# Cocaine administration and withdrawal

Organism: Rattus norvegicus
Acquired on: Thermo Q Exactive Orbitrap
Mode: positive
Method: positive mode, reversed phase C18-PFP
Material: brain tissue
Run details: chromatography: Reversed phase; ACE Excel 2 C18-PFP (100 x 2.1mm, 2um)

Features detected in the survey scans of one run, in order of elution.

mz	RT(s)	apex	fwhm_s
666.0	176	3.7e4	3
926.2	176	3.2e4	3
757.4	176	2.9e4	3
876.1	176	2.8e4	4
879.2	176	8.3e4	4
97.9	176	8.2e4	139
784.3	176	6.2e4	7
715.1	176	5.8e4	2
745.8	176	4.8e4	4
902.0	176	4.5e4	4
127.2	176	4.4e4	31
931.5	176	4.0e4	4
930.3	176	3.7e4	2
82.6	176	3.3e4	5
671.3	176	3.0e4	5
976.6	176	3.0e4	2
746.2	176	1.1e5	2
640.8	176	1.1e5	2
615.2	176	9.2e4	3
651.4	176	8.6e4	3
601.6	176	7.9e4	5
616.1	176	6.0e4	3
845.7	176	5.7e4	4
210.0	176	5.5e4	13
890.5	176	5.4e4	4
762.1	176	5.0e4	4
649.9	176	4.8e4	4
656.9	176	4.2e4	7
626.7	176	4.1e4	4
887.4	176	3.9e4	5
898.5	176	3.9e4	3
672.1	176	3.8e4	3
934.2	176	3.5e4	3
759.4	176	3.4e4	5
233.2	176	3.1e4	5
897.1	176	2.8e4	9
774.6	176	2.8e4	3
613.0	177	9.7e4	4
917.8	177	7.6e4	4
732.9	177	6.7e4	3
